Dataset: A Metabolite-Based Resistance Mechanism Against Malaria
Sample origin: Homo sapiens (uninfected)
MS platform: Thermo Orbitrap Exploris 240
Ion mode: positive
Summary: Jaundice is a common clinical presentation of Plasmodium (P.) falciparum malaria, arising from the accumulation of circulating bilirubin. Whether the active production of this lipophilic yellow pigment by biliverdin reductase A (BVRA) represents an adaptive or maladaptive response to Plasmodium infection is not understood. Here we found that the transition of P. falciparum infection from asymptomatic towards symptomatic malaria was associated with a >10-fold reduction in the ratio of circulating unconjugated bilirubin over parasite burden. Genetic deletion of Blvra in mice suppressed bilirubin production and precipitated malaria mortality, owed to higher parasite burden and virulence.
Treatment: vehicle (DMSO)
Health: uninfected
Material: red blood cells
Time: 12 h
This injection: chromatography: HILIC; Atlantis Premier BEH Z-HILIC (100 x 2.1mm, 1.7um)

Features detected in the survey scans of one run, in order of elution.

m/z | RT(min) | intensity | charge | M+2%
688.6381 | 15.69 | 1.7e5 | - | -
755.3977 | 15.69 | 1.4e5 | - | -
760.2474 | 15.69 | 1.3e5 | - | -
758.5999 | 15.71 | 1.7e5 | - | -
798.7888 | 15.71 | 1.3e5 | - | -
837.4415 | 15.73 | 2.1e5 | - | -
888.4683 | 15.73 | 2.1e5 | - | -
793.2075 | 15.73 | 1.7e5 | - | -
840.2766 | 15.74 | 6.1e5 | - | -
796.2103 | 15.74 | 5.5e5 | - | -
798.1574 | 15.74 | 4.4e5 | - | -
802.4184 | 15.74 | 2.5e5 | - | -
797.7365 | 15.74 | 2.4e5 | - | -
846.1628 | 15.74 | 1.7e5 | - | -
893.9965 | 15.76 | 5.2e5 | - | -
850.3367 | 15.76 | 5.0e5 | - | -
842.9432 | 15.76 | 3.0e5 | - | -
893.7603 | 15.76 | 1.7e5 | - | -
843.2199 | 15.76 | 1.4e5 | - | -
838.9981 | 15.77 | 6.0e5 | - | -
794.1027 | 15.77 | 5.4e5 | - | -
839.6663 | 15.77 | 5.1e5 | - | -
888.1146 | 15.77 | 4.5e5 | - | -
797.5801 | 15.77 | 4.3e5 | 1 | -
756.6003 | 15.77 | 3.4e5 | - | -
894.3486 | 15.77 | 3.4e5 | - | -
891.4110 | 15.77 | 3.3e5 | - | -
799.6821 | 15.77 | 3.0e5 | - | -
802.3652 | 15.77 | 3.0e5 | - | -
836.8872 | 15.77 | 2.8e5 | 3 | -
757.9511 | 15.77 | 2.2e5 | 2 | -
894.1143 | 15.77 | 2.2e5 | - | -
848.6635 | 15.77 | 1.4e5 | - | -
721.4303 | 15.79 | 5.4e5 | - | -
794.7879 | 15.79 | 5.1e5 | - | -
892.2333 | 15.79 | 4.7e5 | - | -
759.2508 | 15.79 | 4.6e5 | - | -
805.6349 | 15.79 | 4.4e5 | - | -
840.1104 | 15.79 | 4.4e5 | - | -
844.3292 | 15.79 | 4.3e5 | 3 | -
888.2921 | 15.79 | 4.2e5 | - | -
850.4472 | 15.79 | 4.2e5 | - | -
889.5278 | 15.79 | 3.9e5 | - | -
721.4781 | 15.79 | 3.3e5 | - | -
757.7018 | 15.79 | 2.7e5 | - | -
890.2351 | 15.79 | 2.7e5 | - | -
837.1084 | 15.79 | 2.5e5 | - | -
813.0044 | 15.79 | 2.4e5 | - | -
885.5789 | 15.79 | 2.4e5 | - | -
796.5276 | 15.79 | 2.3e5 | - | -
754.9484 | 15.79 | 2.3e5 | - | -
799.7352 | 15.79 | 2.2e5 | - | -
847.1634 | 15.79 | 2.1e5 | - | -
843.1104 | 15.79 | 1.6e5 | - | -
837.3321 | 15.79 | 1.5e5 | - | -
184.0729 | 15.79 | 1.3e5 | - | -
889.9991 | 15.80 | 5.9e5 | - | -
890.3524 | 15.80 | 5.6e5 | 1 | -
757.0006 | 15.80 | 5.5e5 | 1 | -
838.2197 | 15.80 | 4.7e5 | - | -
857.3681 | 15.80 | 4.6e5 | - | -
838.2750 | 15.80 | 3.9e5 | 2 | -
798.9461 | 15.80 | 3.8e5 | - | -
887.3497 | 15.80 | 3.7e5 | - | -
756.5495 | 15.80 | 3.6e5 | - | -
503.3180 | 15.80 | 3.5e5 | - | -
779.5177 | 15.80 | 3.3e5 | - | -
795.9993 | 15.80 | 3.1e5 | - | -
889.0573 | 15.80 | 3.0e5 | - | -
837.1639 | 15.80 | 2.8e5 | - | -
799.7873 | 15.80 | 2.8e5 | - | -
170.1172 | 15.80 | 2.6e5 | - | -
837.3866 | 15.80 | 2.5e5 | 2 | -
885.5225 | 15.80 | 2.1e5 | - | -
793.5775 | 15.80 | 1.6e5 | - | -
93.4574 | 15.80 | 1.6e5 | - | -
669.0780 | 15.80 | 1.6e5 | - | -
850.1694 | 15.82 | 5.0e5 | - | -
838.1634 | 15.82 | 4.9e5 | - | -
891.2943 | 15.82 | 4.8e5 | - | -
799.9448 | 15.82 | 4.4e5 | - | -
228.1954 | 15.82 | 4.1e5 | - | -
846.9408 | 15.82 | 4.1e5 | - | -
889.4687 | 15.82 | 4.0e5 | - | -
886.3490 | 15.82 | 3.7e5 | - | -
839.3875 | 15.82 | 3.6e5 | 2 | -
846.7193 | 15.82 | 3.5e5 | - | -
795.2110 | 15.82 | 3.4e5 | - | -
93.4821 | 15.82 | 3.3e5 | - | -
793.9447 | 15.82 | 3.3e5 | - | -
93.4883 | 15.82 | 3.0e5 | - | -
758.7010 | 15.82 | 2.9e5 | - | -
93.4945 | 15.82 | 2.9e5 | - | -
887.1726 | 15.82 | 2.8e5 | - | -
858.5036 | 15.82 | 2.7e5 | - | -
757.7522 | 15.82 | 2.6e5 | - | -
795.8390 | 15.82 | 2.4e5 | - | -
68.2406 | 15.82 | 2.4e5 | - | -
887.5262 | 15.82 | 2.3e5 | - | -
844.8856 | 15.82 | 2.2e5 | - | -
760.2997 | 15.82 | 2.0e5 | - | -
88.5562 | 15.82 | 2.0e5 | - | -
756.4499 | 15.82 | 2.0e5 | - | -
850.0544 | 15.82 | 1.9e5 | - | -
886.7015 | 15.82 | 1.7e5 | - | -
98.9941 | 15.82 | 1.5e5 | - | -
889.8806 | 15.83 | 6.1e5 | - | -
841.8895 | 15.83 | 5.2e5 | - | -
892.8795 | 15.83 | 5.1e5 | - | -
885.6331 | 15.83 | 4.7e5 | - | -
887.4673 | 15.83 | 4.6e5 | - | -
858.3366 | 15.83 | 4.2e5 | - | -
805.5291 | 15.83 | 4.1e5 | - | -
307.0828 | 15.83 | 4.0e5 | - | -
798.9995 | 15.83 | 3.8e5 | - | -
887.2929 | 15.83 | 3.8e5 | - | -
842.0545 | 15.83 | 3.7e5 | 1 | 102
889.4084 | 15.83 | 3.6e5 | - | -
796.4735 | 15.83 | 3.5e5 | - | -
779.6999 | 15.83 | 3.3e5 | - | -
805.4764 | 15.83 | 2.9e5 | - | -
93.4697 | 15.83 | 2.9e5 | - | -
888.7033 | 15.83 | 2.8e5 | - | -
888.8788 | 15.83 | 2.7e5 | - | -
98.9614 | 15.83 | 2.2e5 | - | -
849.3326 | 15.83 | 2.1e5 | - | -
887.1133 | 15.83 | 2.0e5 | - | -
98.9548 | 15.83 | 1.8e5 | - | -
893.3529 | 15.85 | 5.4e5 | - | -
892.1168 | 15.85 | 5.4e5 | - | -
858.1703 | 15.85 | 5.1e5 | - | -
888.2330 | 15.85 | 5.0e5 | - | -
890.1757 | 15.85 | 4.9e5 | - | -
799.1052 | 15.85 | 4.8e5 | - | -
896.5247 | 15.85 | 4.8e5 | - | -
858.2264 | 15.85 | 4.6e5 | - | -
844.4397 | 15.85 | 4.5e5 | - | -
843.2756 | 15.85 | 4.4e5 | - | -
802.2077 | 15.85 | 4.4e5 | - | -
794.9456 | 15.85 | 4.0e5 | - | -
779.7912 | 15.85 | 4.0e5 | - | -
896.4662 | 15.85 | 4.0e5 | - | -
762.1982 | 15.85 | 3.9e5 | - | -
888.5877 | 15.85 | 3.6e5 | - | -
723.0959 | 15.85 | 3.6e5 | - | -
846.9966 | 15.85 | 3.3e5 | - | -
802.3133 | 15.85 | 3.3e5 | - | -
723.3355 | 15.85 | 3.1e5 | - | -
888.9988 | 15.85 | 3.0e5 | - | -
794.6311 | 15.85 | 3.0e5 | - | -
858.0606 | 15.85 | 2.9e5 | 3 | -
894.4075 | 15.85 | 2.8e5 | - | -
839.8329 | 15.85 | 2.8e5 | 3 | -
666.0694 | 15.85 | 2.7e5 | - | -
98.9679 | 15.85 | 2.6e5 | - | -
188.1277 | 15.85 | 2.4e5 | - | -
98.9744 | 15.85 | 2.4e5 | - | -
888.5258 | 15.85 | 2.4e5 | - | -
688.4558 | 15.85 | 2.1e5 | - | -
793.8926 | 15.85 | 2.1e5 | - | -
801.9428 | 15.85 | 2.0e5 | - | -
847.1070 | 15.85 | 1.8e5 | - | -
798.7901 | 15.85 | 1.6e5 | - | -
93.5068 | 15.85 | 1.4e5 | - | -
796.4209 | 15.86 | 5.9e5 | - | -
840.6660 | 15.86 | 5.8e5 | - | -
893.2346 | 15.86 | 5.7e5 | - | -
893.0562 | 15.86 | 5.4e5 | - | -
838.9417 | 15.86 | 5.0e5 | 2 | -
840.2212 | 15.86 | 4.8e5 | 3 | -
839.5548 | 15.86 | 4.8e5 | - | -
896.4079 | 15.86 | 4.2e5 | - | -
799.5801 | 15.86 | 3.9e5 | - | -
890.1157 | 15.86 | 3.8e5 | - | -
890.0585 | 15.86 | 3.7e5 | - | -
888.3506 | 15.86 | 3.6e5 | - | -
837.8313 | 15.86 | 3.5e5 | 2 | -
885.7427 | 15.86 | 3.4e5 | - | -
858.4483 | 15.86 | 3.1e5 | - | -
779.4265 | 15.86 | 3.0e5 | - | -
838.4986 | 15.86 | 2.4e5 | - | -
840.8327 | 15.86 | 2.4e5 | - | -
98.9810 | 15.86 | 2.3e5 | - | -
889.1746 | 15.86 | 1.9e5 | - | -
793.4183 | 15.86 | 1.6e5 | - | -
798.2628 | 15.88 | 5.1e5 | - | -
893.2939 | 15.88 | 5.0e5 | - | -
800.1020 | 15.88 | 4.8e5 | - | -
793.9973 | 15.88 | 4.7e5 | - | -
838.6645 | 15.88 | 4.6e5 | - | -
757.6518 | 15.88 | 4.5e5 | - | -
857.4687 | 15.88 | 4.5e5 | - | -
887.4090 | 15.88 | 4.1e5 | - | -
889.5860 | 15.88 | 4.0e5 | - | -
858.2812 | 15.88 | 3.7e5 | - | -
755.0997 | 15.88 | 3.5e5 | - | -
887.2306 | 15.88 | 3.5e5 | - | -
794.5777 | 15.88 | 3.4e5 | 1 | -
893.5292 | 15.88 | 2.9e5 | - | -
797.6325 | 15.88 | 2.7e5 | - | -
